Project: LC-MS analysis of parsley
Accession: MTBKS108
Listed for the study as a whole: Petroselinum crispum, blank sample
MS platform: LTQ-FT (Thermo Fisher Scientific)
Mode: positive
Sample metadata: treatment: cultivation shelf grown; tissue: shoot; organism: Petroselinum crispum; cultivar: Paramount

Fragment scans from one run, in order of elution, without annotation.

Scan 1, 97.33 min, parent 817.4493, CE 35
mz | 287.100 | 299.246 | 321.160 | 348.801 | 492.370 | 493.349 | 507.334 | 519.396 | 521.565 | 523.245 | 537.438 | 539.251 | 547.381 | 565.560 | 566.709 | 567.518 | 616.450 | 633.576 | 652.463 | 653.564 | 654.482 | 674.058 | 676.702 | 682.261 | 685.655 | 693.427 | 703.569 | 719.783 | 729.534 | 731.326 | 757.182 | 757.881 | 771.632 | 773.345 | 798.609 | 799.617
relative abundance | 10 | 10 | 19 | 26 | 23 | 30 | 100 | 14 | 8 | 21 | 18 | 39 | 7 | 14 | 9 | 42 | 8 | 8 | 12 | 12 | 10 | 11 | 14 | 13 | 8 | 13 | 11 | 15 | 9 | 25 | 13 | 11 | 9 | 11 | 32 | 44

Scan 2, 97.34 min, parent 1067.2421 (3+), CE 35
mz | 365.272 | 369.308 | 393.220 | 472.412 | 489.782 | 559.684 | 597.774 | 686.088 | 705.566 | 723.924 | 747.646 | 757.857 | 759.917 | 775.636 | 816.001 | 817.371 | 831.777 | 894.696 | 902.004 | 916.575 | 942.600 | 952.896 | 991.379 | 996.582 | 999.490 | 1000.510 | 1004.614 | 1012.864 | 1021.743 | 1048.000 | 1048.634 | 1049.322 | 1050.682 | 1051.540 | 1201.611 | 1281.554
relative abundance | 27 | 67 | 21 | 26 | 25 | 28 | 15 | 14 | 31 | 16 | 19 | 31 | 21 | 45 | 22 | 20 | 24 | 11 | 27 | 100 | 12 | 28 | 32 | 17 | 21 | 39 | 11 | 29 | 9 | 39 | 55 | 38 | 24 | 10 | 41 | 21

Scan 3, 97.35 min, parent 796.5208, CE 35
mz | 341.382 | 342.110 | 363.401 | 378.243 | 410.212 | 441.361 | 454.335 | 467.429 | 468.301 | 491.223 | 526.599 | 527.515 | 569.582 | 576.447 | 598.421 | 606.325 | 613.406 | 618.610 | 623.479 | 632.635 | 633.574 | 648.351 | 672.692 | 716.266 | 716.875 | 721.616 | 733.932 | 734.611 | 735.623 | 750.837 | 751.605 | 759.733 | 765.974 | 777.581 | 778.592 | 779.840
relative abundance | 46 | 26 | 24 | 21 | 24 | 18 | 19 | 25 | 34 | 31 | 18 | 28 | 29 | 18 | 18 | 60 | 53 | 20 | 42 | 24 | 22 | 20 | 31 | 26 | 59 | 33 | 90 | 31 | 49 | 35 | 24 | 21 | 21 | 100 | 43 | 20

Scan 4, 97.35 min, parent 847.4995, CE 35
mz | 314.388 | 465.317 | 519.401 | 520.352 | 546.701 | 551.268 | 567.021 | 568.220 | 569.231 | 583.906 | 585.644 | 590.625 | 591.431 | 594.422 | 617.363 | 621.568 | 633.624 | 636.770 | 659.851 | 664.974 | 683.576 | 695.777 | 699.542 | 730.137 | 732.930 | 747.726 | 755.459 | 759.375 | 772.443 | 779.555 | 787.628 | 789.858 | 803.543 | 824.442 | 828.611 | 829.519
relative abundance | 16 | 10 | 10 | 9 | 12 | 18 | 11 | 20 | 11 | 10 | 10 | 9 | 10 | 11 | 10 | 14 | 11 | 13 | 10 | 10 | 21 | 11 | 14 | 10 | 15 | 32 | 11 | 9 | 17 | 26 | 15 | 25 | 22 | 13 | 25 | 100

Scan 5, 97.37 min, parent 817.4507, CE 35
mz | 320.279 | 347.312 | 415.413 | 423.821 | 429.228 | 441.477 | 465.545 | 486.173 | 491.407 | 492.710 | 493.555 | 507.315 | 519.765 | 535.288 | 538.774 | 539.539 | 566.763 | 567.502 | 602.557 | 619.308 | 655.604 | 693.300 | 701.722 | 705.482 | 715.572 | 731.601 | 733.617 | 745.414 | 747.282 | 755.550 | 756.626 | 759.752 | 771.609 | 789.293 | 798.798 | 799.629
relative abundance | 13 | 8 | 8 | 17 | 13 | 8 | 9 | 9 | 16 | 44 | 12 | 100 | 12 | 12 | 9 | 28 | 16 | 59 | 11 | 10 | 12 | 16 | 14 | 17 | 9 | 14 | 12 | 10 | 12 | 11 | 14 | 9 | 10 | 17 | 68 | 67

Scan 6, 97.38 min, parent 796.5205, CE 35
mz | 310.094 | 351.387 | 389.666 | 398.012 | 401.150 | 467.434 | 481.572 | 505.480 | 542.431 | 576.376 | 580.646 | 587.194 | 609.282 | 613.618 | 614.328 | 616.753 | 622.465 | 625.812 | 626.728 | 632.365 | 652.726 | 692.535 | 708.652 | 711.737 | 716.608 | 733.688 | 734.453 | 735.701 | 737.655 | 746.655 | 749.852 | 755.662 | 760.633 | 778.026 | 778.728 | 779.441
relative abundance | 20 | 18 | 33 | 14 | 14 | 21 | 14 | 17 | 22 | 22 | 18 | 14 | 28 | 24 | 16 | 23 | 18 | 17 | 33 | 23 | 14 | 17 | 16 | 27 | 36 | 43 | 100 | 22 | 26 | 22 | 32 | 14 | 23 | 85 | 91 | 33

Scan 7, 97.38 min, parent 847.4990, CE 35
mz | 355.399 | 477.443 | 491.387 | 501.368 | 520.436 | 521.458 | 530.658 | 535.294 | 546.397 | 553.682 | 566.501 | 567.446 | 587.568 | 590.572 | 591.474 | 605.487 | 615.447 | 616.233 | 658.029 | 674.952 | 689.336 | 713.327 | 732.672 | 743.537 | 758.796 | 761.603 | 778.138 | 786.866 | 787.941 | 789.586 | 802.954 | 813.683 | 816.081 | 819.687 | 828.922 | 829.771
relative abundance | 16 | 16 | 26 | 41 | 16 | 23 | 17 | 14 | 21 | 22 | 17 | 14 | 14 | 17 | 16 | 21 | 23 | 29 | 18 | 15 | 52 | 20 | 16 | 17 | 30 | 22 | 22 | 25 | 29 | 40 | 34 | 15 | 16 | 15 | 100 | 74

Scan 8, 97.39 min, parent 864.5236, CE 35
mz | 329.203 | 353.344 | 355.217 | 489.185 | 519.414 | 665.096 | 679.217 | 683.291 | 695.680 | 731.479 | 743.142 | 744.499 | 806.712 | 829.330 | 846.420 | 847.230 | 848.440
relative abundance | 7 | 4 | 5 | 5 | 5 | 9 | 5 | 31 | 4 | 5 | 23 | 11 | 5 | 15 | 16 | 100 | 26

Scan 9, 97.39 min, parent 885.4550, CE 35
mz | 557.535 | 613.683 | 700.548 | 715.730 | 721.465 | 722.502 | 741.441 | 751.372 | 771.650 | 825.711 | 849.628 | 867.445 | 868.606
relative abundance | 10 | 4 | 4 | 6 | 100 | 44 | 5 | 5 | 4 | 5 | 5 | 16 | 9

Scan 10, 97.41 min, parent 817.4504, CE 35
mz | 321.283 | 421.461 | 491.293 | 492.596 | 493.445 | 507.369 | 519.415 | 524.642 | 527.267 | 535.551 | 537.034 | 537.917 | 539.213 | 551.580 | 567.314 | 589.324 | 615.464 | 621.361 | 644.550 | 646.866 | 673.679 | 679.410 | 681.515 | 693.683 | 704.840 | 718.695 | 719.639 | 720.802 | 729.706 | 730.627 | 745.269 | 756.274 | 773.019 | 784.162 | 798.616 | 799.535
relative abundance | 26 | 12 | 41 | 17 | 22 | 72 | 13 | 13 | 25 | 12 | 17 | 14 | 65 | 14 | 100 | 16 | 23 | 12 | 20 | 18 | 12 | 15 | 14 | 35 | 13 | 15 | 19 | 12 | 15 | 24 | 14 | 13 | 13 | 17 | 77 | 40

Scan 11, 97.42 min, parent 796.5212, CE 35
mz | 285.266 | 306.331 | 324.370 | 341.400 | 356.249 | 395.182 | 416.497 | 441.899 | 467.211 | 468.297 | 486.511 | 519.405 | 536.230 | 550.629 | 558.642 | 601.601 | 613.424 | 621.708 | 623.416 | 632.553 | 634.545 | 640.387 | 645.711 | 653.269 | 690.892 | 716.459 | 729.794 | 734.279 | 736.737 | 737.497 | 752.845 | 761.434 | 777.023 | 777.694 | 778.510 | 779.199
relative abundance | 9 | 5 | 7 | 13 | 6 | 5 | 9 | 5 | 10 | 7 | 6 | 10 | 9 | 5 | 5 | 5 | 28 | 16 | 27 | 5 | 11 | 5 | 10 | 7 | 5 | 19 | 8 | 100 | 11 | 18 | 6 | 7 | 11 | 15 | 39 | 9

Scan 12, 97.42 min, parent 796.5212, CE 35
mz | 254.914 | 266.117 | 301.852 | 352.434 | 367.407 | 395.071 | 403.219 | 406.029 | 475.449 | 480.575 | 483.360 | 491.422 | 501.465 | 508.491 | 517.485 | 519.275 | 524.300 | 535.490 | 549.881 | 609.204 | 623.406 | 624.671 | 632.716 | 633.639 | 634.547 | 657.816 | 710.609 | 726.857 | 734.274 | 735.314 | 735.982 | 739.290 | 751.000 | 753.659 | 778.544 | 779.630
relative abundance | 14 | 9 | 10 | 8 | 13 | 15 | 10 | 9 | 13 | 11 | 9 | 27 | 14 | 15 | 8 | 25 | 10 | 11 | 13 | 14 | 100 | 10 | 19 | 16 | 10 | 16 | 17 | 20 | 31 | 49 | 10 | 32 | 19 | 9 | 31 | 73

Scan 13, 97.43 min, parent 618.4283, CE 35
mz | 209.118 | 221.181 | 223.002 | 225.113 | 237.161 | 246.938 | 263.252 | 275.330 | 277.138 | 283.265 | 286.260 | 299.322 | 311.233 | 329.275 | 363.331 | 373.329 | 377.227 | 391.332 | 409.343 | 427.099 | 431.287 | 507.119 | 525.315 | 543.526 | 557.535 | 559.542 | 560.638 | 561.623 | 575.479 | 581.444 | 582.438 | 599.480 | 600.546
relative abundance | 5 | 11 | 4 | 4 | 5 | 4 | 5 | 6 | 4 | 4 | 6 | 4 | 4 | 6 | 6 | 4 | 5 | 9 | 5 | 4 | 12 | 6 | 7 | 5 | 4 | 6 | 5 | 25 | 5 | 23 | 8 | 100 | 40

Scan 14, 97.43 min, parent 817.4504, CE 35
mz | 321.159 | 323.316 | 349.197 | 411.442 | 487.474 | 491.445 | 493.248 | 507.199 | 508.366 | 522.484 | 523.287 | 528.469 | 539.501 | 540.517 | 563.361 | 567.331 | 568.364 | 572.556 | 591.848 | 645.494 | 689.190 | 693.643 | 713.630 | 719.577 | 729.858 | 731.471 | 745.378 | 755.464 | 758.713 | 759.754 | 771.635 | 773.743 | 781.404 | 787.266 | 799.485 | 800.452
relative abundance | 26 | 14 | 12 | 6 | 9 | 13 | 33 | 100 | 27 | 8 | 10 | 6 | 59 | 12 | 7 | 72 | 16 | 6 | 6 | 7 | 7 | 9 | 7 | 6 | 7 | 8 | 7 | 8 | 13 | 14 | 16 | 7 | 11 | 11 | 45 | 19

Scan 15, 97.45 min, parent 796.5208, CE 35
mz | 287.243 | 341.947 | 385.038 | 441.277 | 451.160 | 465.434 | 469.159 | 475.267 | 511.425 | 519.352 | 520.232 | 531.487 | 533.474 | 537.182 | 560.663 | 575.549 | 613.800 | 623.488 | 625.439 | 633.718 | 640.724 | 641.341 | 651.400 | 681.930 | 695.322 | 709.663 | 729.352 | 734.472 | 735.248 | 737.718 | 738.682 | 753.797 | 761.079 | 778.431 | 779.565 | 780.737
relative abundance | 13 | 11 | 11 | 19 | 9 | 17 | 9 | 12 | 9 | 44 | 14 | 9 | 11 | 14 | 33 | 9 | 16 | 36 | 9 | 27 | 13 | 10 | 14 | 13 | 11 | 10 | 9 | 13 | 47 | 12 | 10 | 29 | 12 | 27 | 100 | 16

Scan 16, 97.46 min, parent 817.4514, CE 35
mz | 303.121 | 321.179 | 336.217 | 347.152 | 349.375 | 468.948 | 491.154 | 493.499 | 507.312 | 508.467 | 523.395 | 529.457 | 533.304 | 539.359 | 540.439 | 550.425 | 565.035 | 567.215 | 568.268 | 577.542 | 585.204 | 631.673 | 655.979 | 679.544 | 693.463 | 705.370 | 729.647 | 731.550 | 741.751 | 746.491 | 757.845 | 759.302 | 773.690 | 785.299 | 799.407 | 800.480
relative abundance | 10 | 14 | 6 | 10 | 23 | 7 | 7 | 17 | 100 | 14 | 20 | 7 | 8 | 52 | 14 | 12 | 9 | 69 | 12 | 9 | 12 | 8 | 9 | 7 | 23 | 10 | 9 | 17 | 8 | 19 | 6 | 9 | 6 | 10 | 36 | 20

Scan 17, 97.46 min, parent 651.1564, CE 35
mz | 271.074 | 433.150 | 519.154 | 565.116 | 632.512 | 633.560
relative abundance | 100 | 4 | 61 | 5 | 5 | 4

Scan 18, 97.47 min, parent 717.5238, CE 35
mz | 225.191 | 245.093 | 318.348 | 374.950 | 404.789 | 407.335 | 413.150 | 427.221 | 433.101 | 453.495 | 467.408 | 473.511 | 491.435 | 511.533 | 515.405 | 525.347 | 540.567 | 545.761 | 559.366 | 575.633 | 576.502 | 583.322 | 587.441 | 591.515 | 592.318 | 605.562 | 607.513 | 629.526 | 631.573 | 657.465 | 658.672 | 659.790 | 673.961 | 688.935 | 699.353 | 700.444
relative abundance | 6 | 7 | 8 | 6 | 6 | 14 | 5 | 7 | 6 | 6 | 8 | 6 | 32 | 5 | 12 | 8 | 6 | 9 | 12 | 9 | 7 | 12 | 6 | 14 | 6 | 7 | 5 | 5 | 8 | 5 | 8 | 10 | 6 | 6 | 100 | 7

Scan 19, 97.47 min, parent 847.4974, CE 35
mz | 273.168 | 419.365 | 446.654 | 464.427 | 475.553 | 493.345 | 519.470 | 520.618 | 535.376 | 541.571 | 553.788 | 563.755 | 565.121 | 567.578 | 589.597 | 605.464 | 623.678 | 649.508 | 650.827 | 683.439 | 684.883 | 699.488 | 705.815 | 717.386 | 720.887 | 721.732 | 732.436 | 735.398 | 743.532 | 787.718 | 800.482 | 801.306 | 811.354 | 819.642 | 828.542 | 829.541
relative abundance | 36 | 21 | 20 | 25 | 32 | 23 | 37 | 39 | 28 | 35 | 54 | 25 | 33 | 27 | 23 | 28 | 28 | 51 | 35 | 39 | 64 | 27 | 22 | 32 | 20 | 56 | 25 | 21 | 44 | 29 | 25 | 28 | 55 | 29 | 91 | 100

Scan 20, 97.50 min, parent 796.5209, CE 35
mz | 342.274 | 411.462 | 451.496 | 479.397 | 486.958 | 491.426 | 509.050 | 517.464 | 519.507 | 531.362 | 539.375 | 559.489 | 593.422 | 595.492 | 597.447 | 608.137 | 613.497 | 614.781 | 623.569 | 625.509 | 633.813 | 639.477 | 641.592 | 647.689 | 663.532 | 685.511 | 695.516 | 701.774 | 702.712 | 717.399 | 735.336 | 737.202 | 739.372 | 756.192 | 778.885 | 779.781
relative abundance | 20 | 24 | 22 | 24 | 33 | 19 | 23 | 21 | 78 | 43 | 19 | 19 | 28 | 20 | 48 | 23 | 38 | 20 | 57 | 23 | 49 | 24 | 28 | 35 | 23 | 52 | 35 | 21 | 35 | 25 | 35 | 38 | 23 | 49 | 100 | 58

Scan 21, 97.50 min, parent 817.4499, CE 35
mz | 415.242 | 422.453 | 488.457 | 493.406 | 507.353 | 508.415 | 521.231 | 523.569 | 539.359 | 542.461 | 547.509 | 565.583 | 567.367 | 568.398 | 591.426 | 615.483 | 633.557 | 642.085 | 650.611 | 665.421 | 673.136 | 674.640 | 718.961 | 719.689 | 720.540 | 730.735 | 744.905 | 745.699 | 757.962 | 759.521 | 774.085 | 781.159 | 782.281 | 799.569 | 800.670 | 801.638
relative abundance | 10 | 8 | 9 | 31 | 100 | 20 | 13 | 20 | 25 | 8 | 10 | 8 | 67 | 15 | 8 | 10 | 10 | 8 | 9 | 12 | 8 | 9 | 17 | 10 | 16 | 8 | 10 | 19 | 23 | 20 | 18 | 8 | 9 | 67 | 23 | 28

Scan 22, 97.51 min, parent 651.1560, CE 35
mz | 271.050 | 433.067 | 519.221 | 633.441
relative abundance | 100 | 5 | 64 | 5

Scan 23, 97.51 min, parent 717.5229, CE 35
mz | 293.133 | 333.304 | 343.398 | 351.177 | 393.291 | 405.352 | 407.450 | 437.315 | 462.739 | 466.686 | 491.426 | 495.395 | 504.053 | 515.243 | 545.522 | 559.587 | 565.607 | 575.803 | 576.561 | 577.642 | 582.893 | 587.405 | 589.476 | 591.380 | 605.541 | 617.598 | 629.790 | 649.503 | 658.678 | 659.592 | 673.373 | 674.088 | 681.270 | 685.408 | 698.863 | 699.626
relative abundance | 13 | 11 | 14 | 16 | 11 | 18 | 11 | 11 | 10 | 13 | 49 | 12 | 11 | 15 | 15 | 15 | 10 | 26 | 11 | 25 | 24 | 12 | 12 | 20 | 20 | 23 | 18 | 10 | 10 | 35 | 15 | 12 | 20 | 15 | 63 | 100

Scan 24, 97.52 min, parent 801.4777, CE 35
mz | 333.321 | 491.381 | 551.391 | 703.520 | 729.601
relative abundance | 9 | 100 | 43 | 6 | 5

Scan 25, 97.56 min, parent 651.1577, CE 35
mz | 271.063 | 433.073 | 519.138 | 565.289 | 632.461
relative abundance | 100 | 6 | 59 | 4 | 4

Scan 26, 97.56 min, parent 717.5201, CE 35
mz | 261.154 | 265.085 | 367.304 | 381.444 | 405.200 | 406.267 | 407.304 | 421.279 | 431.728 | 464.669 | 467.460 | 491.384 | 505.592 | 529.547 | 546.535 | 550.741 | 561.505 | 562.782 | 575.455 | 583.100 | 583.792 | 591.504 | 605.509 | 617.742 | 619.418 | 633.298 | 657.174 | 658.663 | 661.491 | 671.313 | 673.930 | 681.369 | 683.901 | 698.472 | 699.460 | 701.420
relative abundance | 15 | 14 | 16 | 20 | 21 | 13 | 23 | 12 | 31 | 13 | 16 | 15 | 35 | 34 | 19 | 15 | 25 | 16 | 38 | 12 | 15 | 30 | 37 | 29 | 19 | 14 | 17 | 13 | 14 | 19 | 19 | 18 | 18 | 23 | 100 | 12

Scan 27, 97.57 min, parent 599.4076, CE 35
mz | 181.011 | 209.143 | 221.161 | 223.276 | 233.230 | 235.160 | 275.310 | 281.167 | 283.284 | 297.158 | 299.283 | 317.156 | 347.302 | 349.327 | 367.244 | 373.291 | 383.176 | 385.238 | 391.261 | 419.386 | 423.292 | 427.388 | 431.342 | 441.349 | 489.466 | 493.355 | 507.441 | 515.508 | 539.421 | 541.660 | 553.419 | 562.877 | 563.654 | 571.594 | 580.877 | 581.627
relative abundance | 6 | 8 | 27 | 6 | 15 | 8 | 7 | 6 | 5 | 7 | 9 | 6 | 5 | 6 | 6 | 8 | 6 | 7 | 22 | 10 | 7 | 9 | 5 | 10 | 9 | 6 | 57 | 21 | 11 | 8 | 5 | 7 | 15 | 12 | 50 | 100

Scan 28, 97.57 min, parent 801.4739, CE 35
mz | 333.371 | 491.398 | 551.441 | 703.516 | 743.564
relative abundance | 7 | 100 | 40 | 5 | 4

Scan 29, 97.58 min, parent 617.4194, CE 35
mz | 221.224 | 222.151 | 225.200 | 233.106 | 247.295 | 287.109 | 299.083 | 307.315 | 327.265 | 328.271 | 332.806 | 341.332 | 344.307 | 351.252 | 372.652 | 390.977 | 417.280 | 431.445 | 481.563 | 483.374 | 517.332 | 523.781 | 524.492 | 525.582 | 530.769 | 542.893 | 557.494 | 558.653 | 559.574 | 570.642 | 573.709 | 580.456 | 581.420 | 585.535 | 598.610 | 599.499
relative abundance | 14 | 5 | 7 | 11 | 7 | 6 | 12 | 6 | 5 | 6 | 6 | 5 | 5 | 7 | 5 | 10 | 8 | 9 | 6 | 5 | 6 | 7 | 5 | 21 | 5 | 8 | 5 | 6 | 12 | 6 | 5 | 10 | 20 | 5 | 100 | 86

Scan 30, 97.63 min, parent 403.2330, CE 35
mz | 268.745 | 272.987 | 318.217 | 319.188 | 328.895 | 361.072
relative abundance | 7 | 14 | 5 | 23 | 100 | 10

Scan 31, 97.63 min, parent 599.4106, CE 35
mz | 203.054 | 209.035 | 211.135 | 221.038 | 224.848 | 233.235 | 247.198 | 261.006 | 281.140 | 285.258 | 289.196 | 299.299 | 303.310 | 313.253 | 349.295 | 356.209 | 373.146 | 377.380 | 391.281 | 415.327 | 417.370 | 459.156 | 481.211 | 483.508 | 489.443 | 507.358 | 515.435 | 525.275 | 527.536 | 539.354 | 541.479 | 554.545 | 563.641 | 571.567 | 580.393 | 581.445
relative abundance | 6 | 6 | 4 | 26 | 6 | 7 | 5 | 5 | 4 | 4 | 6 | 6 | 5 | 5 | 5 | 5 | 7 | 7 | 9 | 5 | 6 | 5 | 4 | 5 | 8 | 55 | 21 | 11 | 6 | 5 | 5 | 5 | 18 | 6 | 17 | 100

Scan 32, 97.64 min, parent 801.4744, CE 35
mz | 333.265 | 491.361 | 551.486 | 636.688 | 703.551 | 729.592 | 783.455
relative abundance | 9 | 100 | 35 | 5 | 7 | 6 | 5

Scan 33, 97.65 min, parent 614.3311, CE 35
mz | 265.185 | 267.224 | 309.083 | 327.324 | 357.279 | 358.206 | 359.117 | 360.816 | 367.419 | 371.295 | 397.173 | 411.167 | 415.248 | 428.283 | 439.497 | 441.315 | 453.301 | 475.262 | 481.290 | 503.882 | 509.248 | 513.544 | 515.915 | 537.396 | 539.428 | 553.368 | 554.249 | 557.402 | 567.405 | 568.282 | 577.222 | 578.290 | 586.586 | 595.450 | 596.527 | 597.380
relative abundance | 7 | 9 | 10 | 8 | 16 | 9 | 17 | 6 | 7 | 7 | 6 | 9 | 45 | 6 | 14 | 14 | 9 | 12 | 6 | 8 | 8 | 6 | 7 | 6 | 18 | 26 | 6 | 7 | 7 | 8 | 11 | 13 | 7 | 100 | 45 | 40

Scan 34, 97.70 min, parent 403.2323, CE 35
mz | 268.996 | 272.935 | 319.191 | 328.842 | 360.977 | 385.256
relative abundance | 4 | 14 | 16 | 100 | 13 | 5

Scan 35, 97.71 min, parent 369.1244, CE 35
mz | 165.052 | 166.097 | 167.050 | 179.057 | 181.156 | 189.067 | 199.141 | 241.191 | 243.076 | 244.076 | 256.090 | 257.223 | 261.073 | 262.217 | 271.201 | 279.172 | 327.099 | 333.257 | 350.269 | 351.188 | 352.169
relative abundance | 26 | 36 | 4 | 13 | 17 | 14 | 6 | 6 | 100 | 10 | 48 | 9 | 80 | 8 | 10 | 11 | 11 | 7 | 6 | 21 | 4

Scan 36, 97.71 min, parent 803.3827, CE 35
mz | 271.183 | 333.402 | 453.259 | 491.408 | 492.385 | 493.435 | 551.375 | 552.375 | 553.475 | 671.304 | 703.568 | 704.465 | 730.651 | 744.733 | 784.618 | 785.605
relative abundance | 100 | 4 | 5 | 72 | 94 | 11 | 20 | 40 | 7 | 59 | 7 | 17 | 5 | 6 | 11 | 7

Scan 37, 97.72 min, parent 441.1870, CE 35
mz | 134.860 | 209.253 | 227.216 | 229.228 | 251.192 | 253.077 | 255.131 | 267.157 | 275.120 | 295.285 | 298.348 | 301.266 | 316.363 | 325.311 | 327.651 | 329.193 | 336.209 | 339.410 | 340.729 | 341.889 | 367.260 | 367.961 | 379.741 | 380.682 | 382.319 | 383.272 | 385.888 | 395.329 | 397.403 | 399.297 | 405.450 | 413.089 | 422.310 | 423.278 | 424.355 | 425.190
relative abundance | 7 | 6 | 6 | 6 | 8 | 10 | 6 | 8 | 6 | 12 | 8 | 10 | 6 | 12 | 6 | 7 | 6 | 6 | 10 | 8 | 18 | 23 | 6 | 19 | 7 | 11 | 7 | 8 | 7 | 9 | 7 | 8 | 56 | 100 | 6 | 7

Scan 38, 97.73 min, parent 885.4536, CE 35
mz | 339.097 | 391.313 | 573.429 | 575.666 | 627.298 | 676.592 | 711.489 | 713.144 | 715.692 | 721.450 | 734.639 | 745.622 | 749.506 | 750.427 | 751.598 | 761.326 | 773.720 | 799.700 | 803.556 | 813.453 | 823.677 | 838.382 | 839.524 | 848.960 | 866.528 | 867.404
relative abundance | 5 | 5 | 7 | 4 | 5 | 6 | 7 | 4 | 5 | 100 | 4 | 4 | 7 | 13 | 7 | 6 | 7 | 7 | 4 | 4 | 5 | 5 | 7 | 5 | 20 | 14

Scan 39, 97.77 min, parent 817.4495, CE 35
mz | 327.343 | 347.268 | 349.423 | 491.474 | 492.450 | 493.512 | 507.277 | 521.225 | 527.407 | 538.402 | 539.336 | 552.041 | 565.411 | 567.228 | 590.584 | 601.560 | 615.481 | 634.628 | 645.544 | 654.329 | 662.389 | 664.442 | 687.245 | 719.508 | 730.500 | 740.795 | 744.589 | 745.530 | 747.708 | 757.518 | 759.718 | 771.589 | 772.520 | 773.641 | 798.454 | 799.460
relative abundance | 17 | 10 | 18 | 12 | 14 | 21 | 100 | 14 | 15 | 9 | 27 | 11 | 9 | 54 | 12 | 10 | 9 | 11 | 12 | 11 | 10 | 10 | 10 | 17 | 11 | 15 | 9 | 21 | 13 | 12 | 9 | 9 | 11 | 16 | 73 | 32

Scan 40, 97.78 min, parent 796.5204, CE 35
mz | 272.029 | 342.364 | 397.206 | 449.199 | 463.329 | 467.145 | 468.407 | 478.123 | 506.542 | 515.704 | 519.448 | 527.275 | 543.487 | 593.220 | 605.514 | 613.505 | 632.371 | 636.439 | 655.432 | 668.297 | 678.927 | 698.404 | 716.235 | 733.903 | 734.560 | 735.619 | 737.666 | 739.569 | 742.324 | 750.951 | 751.674 | 767.159 | 777.104 | 778.073 | 778.778 | 779.793
relative abundance | 8 | 14 | 10 | 16 | 22 | 10 | 29 | 12 | 15 | 17 | 90 | 9 | 9 | 17 | 13 | 16 | 26 | 8 | 12 | 10 | 9 | 11 | 29 | 29 | 100 | 27 | 23 | 10 | 9 | 9 | 14 | 10 | 13 | 41 | 21 | 13
